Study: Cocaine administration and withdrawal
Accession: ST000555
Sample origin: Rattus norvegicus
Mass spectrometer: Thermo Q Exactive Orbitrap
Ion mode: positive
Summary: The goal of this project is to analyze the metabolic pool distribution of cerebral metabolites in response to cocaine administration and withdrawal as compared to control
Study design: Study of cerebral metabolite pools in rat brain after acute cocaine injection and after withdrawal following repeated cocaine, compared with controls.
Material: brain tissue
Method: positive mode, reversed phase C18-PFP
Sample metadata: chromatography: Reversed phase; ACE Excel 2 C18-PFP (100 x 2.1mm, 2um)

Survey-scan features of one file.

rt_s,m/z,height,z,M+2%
327,680.5,3.8e4,-,-
327,585.4,3.7e4,-,-
327,508.4,3.6e4,-,-
327,313.2,3.4e4,-,-
328,546.4,1.0e5,1,-
328,458.3,7.8e4,-,-
328,463.4,7.5e4,-,-
328,419.5,5.8e4,1,-
328,414.3,5.2e4,-,-
328,641.5,4.9e4,-,-
328,551.4,4.6e4,-,-
328,459.3,4.5e4,-,-
328,204.2,4.2e4,-,-
328,552.5,4.1e4,-,-
328,600.3,3.7e4,-,-
328,278.2,3.7e4,-,-
328,566.5,3.7e4,-,-
328,385.2,3.6e4,-,-
328,415.3,3.6e4,-,-
328,413.5,3.6e4,-,-
328,486.3,3.2e4,-,-
328,96.5,8.3e4,-,-
329,399.4,1.3e5,1,-
329,500.3,8.3e4,-,-
329,265.3,3.6e4,-,-
329,272.4,1.2e5,1,-
329,280.3,1.2e5,-,-
329,264.4,9.6e4,-,-
329,566.2,7.3e4,-,-
329,282.3,7.2e4,-,-
329,569.3,7.2e4,1,-
329,613.5,4.9e4,-,-
329,469.4,4.1e4,-,-
330,605.7,8.7e4,-,-
330,281.2,7.0e4,-,-
330,573.4,3.5e4,-,-
330,537.3,3.2e4,-,-
330,360.1,3.2e4,-,-
330,353.3,4.0e4,-,-
331,882.0,3.2e4,-,-
331,661.3,9.9e4,1,-
331,283.0,6.4e4,-,-
331,641.5,4.0e4,-,-
331,614.4,3.6e4,-,-
331,268.6,3.8e4,-,-
332,663.4,7.4e4,-,-
332,680.1,1.2e5,1,-
332,332.1,1.1e5,-,-
332,351.3,1.1e5,1,-
332,345.3,6.0e4,-,-
332,420.2,5.4e4,1,-
332,425.4,5.3e4,-,-
332,664.4,5.2e4,-,-
332,518.3,5.1e4,-,-
332,333.2,4.8e4,-,-
332,329.2,4.7e4,-,-
332,678.5,4.3e4,-,-
333,496.4,1.1e5,1,-
333,454.3,4.2e4,-,-
333,292.2,3.9e4,-,-
333,476.3,3.1e4,-,-
334,379.3,9.2e4,-,-
334,331.4,6.9e4,-,-
334,330.1,6.1e4,-,-
334,380.3,5.3e4,-,-
334,337.3,4.9e4,1,-
334,314.4,4.0e4,-,-
334,777.0,3.9e4,-,-
334,685.5,3.5e4,1,-
334,511.6,3.4e4,-,-
334,395.5,8.0e4,-,-
334,606.2,5.7e4,-,-
334,665.5,3.7e4,-,-
334,537.9,3.2e4,1,-
334,303.4,7.6e4,-,-
334,693.1,3.2e4,-,-
335,636.2,1.2e5,1,-
335,325.3,1.1e5,1,-
335,959.1,1.1e5,1,27
335,638.2,8.8e4,-,-
335,308.4,7.8e4,-,-
335,641.3,6.4e4,-,-
335,316.2,6.3e4,-,-
335,317.2,6.2e4,-,-
335,677.6,5.2e4,-,-
335,357.2,4.2e4,-,-
335,640.3,3.2e4,-,-
335,389.4,3.1e4,-,-
335,355.2,8.7e4,-,-
335,670.6,3.2e4,-,-
336,296.2,1.4e5,1,-
336,422.2,7.8e4,1,-
336,427.4,7.0e4,1,25
336,333.2,4.8e4,-,-
336,387.2,3.4e4,-,-
336,364.3,3.3e4,-,-
336,301.2,7.4e4,-,-
336,279.2,4.8e4,-,-
336,335.2,4.6e4,-,-
336,341.3,3.2e4,-,-
337,271.3,4.1e4,-,-
337,449.6,3.5e4,-,-
337,360.2,3.3e4,-,-
338,456.2,1.3e5,1,-
338,656.3,6.0e4,-,-
338,461.4,4.4e4,-,-
338,256.4,1.0e5,-,-
339,398.2,8.3e4,-,-
339,403.4,4.5e4,-,-
339,760.5,9.9e4,1,17
339,464.4,5.1e4,-,-
339,639.3,5.0e4,-,-
339,589.5,3.3e4,-,-
340,351.3,1.1e5,1,-
340,648.6,1.0e5,-,-
340,346.1,8.9e4,-,-
340,343.1,7.8e4,-,-
340,96.4,6.8e4,-,-
340,754.5,5.6e4,-,-
340,591.3,4.9e4,-,-
340,552.9,4.5e4,-,-
340,363.2,4.5e4,-,-
340,567.3,4.2e4,-,-
340,717.6,4.0e4,-,-
340,255.1,3.9e4,-,-
340,582.0,3.6e4,-,-
340,490.3,3.5e4,-,-
340,732.5,3.2e4,-,-
340,160.3,3.1e4,-,-
340,546.2,3.1e4,-,-
340,782.5,8.1e4,1,-
340,344.3,7.0e4,-,-
340,464.8,5.4e4,-,-
340,345.1,5.4e4,-,-
340,347.2,5.0e4,-,-
340,565.3,4.7e4,-,-
340,105.0,3.9e4,-,-
340,336.4,3.8e4,-,-
340,657.3,3.8e4,1,-
340,571.4,3.7e4,-,-
340,882.1,3.6e4,-,-
340,714.4,3.4e4,1,-
340,713.3,3.3e4,-,-
340,575.5,3.3e4,-,-
340,694.5,3.1e4,-,-
340,96.9,1.3e5,-,-
340,101.2,1.1e5,-,-
340,708.3,8.3e4,1,-
340,282.4,7.2e4,-,-
340,710.2,5.5e4,1,-
340,342.4,5.4e4,-,-
340,562.6,4.2e4,-,-
340,356.1,3.9e4,-,-
340,752.3,3.7e4,1,-
340,893.4,3.0e4,-,-
341,682.6,7.5e4,-,-
341,305.3,1.2e5,-,-
341,683.5,6.9e4,-,-
341,359.2,5.0e4,-,-
341,361.2,4.5e4,-,-
341,690.3,3.7e4,-,-
342,684.1,4.1e4,1,-
342,283.2,4.1e4,-,-
342,514.4,3.7e4,-,-
342,191.2,3.1e4,-,-
342,521.6,3.2e4,-,-
342,906.4,3.2e4,-,-
342,373.5,1.3e5,-,-
342,601.8,3.3e4,-,-
342,441.4,3.1e4,-,-
343,357.2,1.3e5,1,-
343,879.3,5.7e4,1,-
343,366.3,4.1e4,-,-
343,904.5,3.2e4,-,-
343,878.9,7.3e4,1,-
343,337.2,7.0e4,-,-
343,614.5,5.5e4,-,-
343,389.1,4.9e4,-,-
343,281.3,4.4e4,-,-
343,584.4,4.1e4,-,-
343,709.8,4.0e4,-,-
343,339.3,3.9e4,-,-
343,616.7,3.7e4,-,-
343,516.4,3.6e4,-,-
343,504.7,3.2e4,-,-
343,693.3,3.1e4,-,-
344,353.3,1.3e5,-,-
344,331.3,8.5e4,-,-
344,606.3,8.4e4,-,-
344,315.0,8.3e4,-,-
344,298.2,5.9e4,-,-
344,303.3,5.5e4,-,-
344,605.4,4.8e4,-,-
344,477.0,4.2e4,-,-
344,479.3,4.2e4,-,-
344,524.4,3.9e4,-,-
344,553.4,3.6e4,-,-
344,905.9,3.6e4,-,-
344,453.4,3.4e4,-,-
344,624.4,3.2e4,-,-
344,365.3,3.1e4,-,-
344,548.1,6.2e4,-,-
344,890.3,5.8e4,1,-
344,367.2,4.2e4,-,-
345,198.9,9.0e4,1,-
345,369.3,3.6e4,-,-
345,96.9,7.0e4,-,-
346,722.2,5.7e4,1,-
346,288.3,5.2e4,-,-
346,440.1,4.5e4,-,-
346,780.3,3.7e4,1,-
346,383.4,3.1e4,-,-
346,538.2,8.3e4,1,-
346,721.4,7.6e4,-,-
346,361.3,7.1e4,-,-
346,282.7,6.8e4,-,-
346,381.3,6.4e4,-,-
346,308.2,5.9e4,1,-
346,372.3,5.4e4,-,-
347,324.1,7.7e4,-,-
347,329.3,4.9e4,-,-
347,566.4,4.2e4,-,-
347,817.4,3.9e4,-,-
347,307.4,3.4e4,-,-
348,300.2,1.4e5,1,-
348,268.7,3.7e4,-,-
348,305.3,3.7e4,-,-
348,362.2,3.2e4,-,-
348,256.8,7.9e4,-,-
348,282.3,6.4e4,-,-
348,283.2,4.1e4,-,-
348,251.2,3.5e4,-,-
348,242.6,3.1e4,-,-
349,797.9,7.2e4,1,-
349,808.9,6.2e4,-,-
349,332.1,7.0e4,-,-
349,205.2,5.6e4,-,-
349,820.2,3.3e4,-,-
350,479.3,3.3e4,-,-
350,601.7,3.1e4,-,-
351,633.3,6.4e4,-,-
351,634.3,6.0e4,1,-
351,375.0,5.9e4,-,-
351,744.4,5.4e4,1,-
351,598.8,5.2e4,-,-
351,466.4,4.8e4,-,-
351,364.9,4.7e4,-,-
351,408.5,3.5e4,-,-
351,467.1,3.5e4,-,-
351,385.1,3.4e4,-,-
351,671.5,3.2e4,-,-
351,461.3,3.1e4,-,-
351,551.3,3.1e4,-,-
351,809.8,8.4e4,-,-
351,663.4,4.3e4,-,-
351,602.4,4.1e4,-,-
351,582.2,4.1e4,-,-
351,374.1,3.8e4,-,-
351,745.3,3.7e4,-,-
351,736.4,3.4e4,-,-
352,417.0,1.1e5,1,-
352,815.7,7.8e4,1,-
352,405.6,5.8e4,-,-
352,793.1,5.4e4,1,-
352,284.3,5.2e4,-,-
352,406.4,3.8e4,-,-
352,274.3,3.1e4,-,-
352,397.3,4.4e4,-,-
352,521.7,3.8e4,-,-
352,160.3,3.7e4,-,-
352,759.6,3.5e4,-,-
353,614.3,9.1e4,-,-
353,631.6,6.4e4,-,-
353,882.1,3.9e4,1,-
353,373.1,3.8e4,-,-
353,758.5,3.6e4,-,-
353,493.2,3.6e4,-,-
353,584.3,3.4e4,-,-
353,641.3,3.3e4,-,-
353,766.3,3.2e4,-,-
353,776.3,3.1e4,-,-
353,167.1,1.2e5,-,-
353,609.3,1.2e5,-,-
353,610.3,1.1e5,-,-
353,96.8,1.0e5,-,-
353,613.6,8.4e4,-,-
353,607.5,8.0e4,-,-
353,611.3,7.2e4,-,-
353,621.5,6.5e4,1,-
353,620.6,5.9e4,-,-
353,780.6,5.8e4,1,-
353,603.4,5.4e4,-,-
353,591.4,4.4e4,-,-
353,593.4,4.1e4,-,-
353,491.5,4.0e4,-,-
353,696.4,3.8e4,-,-
353,637.5,3.8e4,-,-
353,664.4,3.8e4,-,-
353,605.5,3.7e4,-,-
353,629.3,3.7e4,-,-
353,934.9,3.7e4,-,-
353,327.3,3.6e4,-,-
353,642.4,3.6e4,-,-
353,892.1,3.6e4,1,-
353,398.5,3.5e4,-,-
353,730.4,3.5e4,1,-
353,865.4,3.4e4,-,-
353,749.6,3.4e4,-,-
353,826.5,3.1e4,-,-
353,368.3,3.1e4,-,-
353,504.3,3.0e4,-,-
353,371.0,1.1e5,-,-
353,619.5,8.7e4,-,-
353,632.3,8.0e4,-,-
353,618.5,5.8e4,-,-
353,104.3,4.8e4,-,-
353,492.2,4.5e4,-,-
353,907.9,4.5e4,1,-
353,715.7,4.2e4,-,-
353,407.3,4.1e4,-,-
353,627.3,4.1e4,-,-
353,491.2,3.6e4,-,-
353,640.3,3.2e4,-,-
353,729.4,3.1e4,-,-
354,390.4,6.1e4,-,-
354,977.4,4.1e4,-,-
354,685.4,3.5e4,-,-
354,129.2,3.5e4,-,-
354,728.5,3.2e4,-,-
354,911.7,3.1e4,-,-
354,359.2,1.4e5,1,-
354,737.7,6.7e4,-,-
354,976.8,3.9e4,1,-
354,750.9,3.7e4,-,-
354,971.8,3.3e4,1,-
354,268.4,3.1e4,-,-
354,445.2,3.1e4,-,-
355,387.4,8.5e4,-,-
355,762.8,3.4e4,-,-
356,97.0,6.1e4,-,-
357,866.1,3.6e4,-,-
358,96.5,3.8e4,-,-
359,828.0,8.8e4,-,-
359,742.3,8.8e4,1,-
359,888.1,6.1e4,-,-
359,439.1,5.2e4,-,-
359,853.0,4.2e4,-,-
359,673.9,4.1e4,-,-
359,877.8,4.0e4,-,-
359,902.9,3.9e4,-,-
359,645.6,3.9e4,-,-
359,885.8,3.7e4,-,-
359,782.8,3.7e4,-,-
359,727.5,3.3e4,-,-
359,874.5,3.2e4,-,-
359,545.5,3.1e4,-,-
359,896.0,1.3e5,-,-
359,409.3,1.3e5,-,-
359,695.1,1.2e5,1,-
359,611.6,1.2e5,1,-
359,681.5,9.6e4,1,-
359,816.1,9.0e4,-,-
359,863.8,8.9e4,1,-
359,916.2,8.4e4,1,-
359,801.2,8.4e4,-,-
359,997.0,7.8e4,-,-
359,889.2,7.8e4,1,-
359,973.0,7.3e4,-,-
359,882.5,6.4e4,1,-
359,438.7,6.4e4,-,-
359,750.0,6.2e4,-,-
359,909.0,5.8e4,-,-
359,758.6,5.6e4,-,-
359,760.5,5.4e4,-,-
359,703.4,5.1e4,-,-
359,510.2,5.0e4,-,-
359,982.3,4.9e4,1,-
359,408.3,4.9e4,-,-
359,860.4,4.7e4,-,-
359,778.0,4.1e4,-,-
359,711.9,4.1e4,-,-
359,483.4,4.0e4,-,-
359,941.0,3.8e4,-,-
359,930.7,3.6e4,-,-
359,421.5,3.5e4,-,-
359,727.1,3.4e4,-,-
359,847.6,3.2e4,-,-
359,958.5,3.2e4,-,-
359,710.3,3.1e4,-,-
359,730.5,3.0e4,-,-
360,884.4,1.3e5,-,-
360,680.9,1.3e5,-,-
360,428.3,1.2e5,-,-
360,801.6,1.1e5,-,-
360,603.4,9.7e4,-,-
360,827.3,8.9e4,-,-
360,504.2,8.9e4,-,-
360,814.7,7.4e4,-,-
360,696.8,6.9e4,1,-
360,826.0,6.3e4,-,-
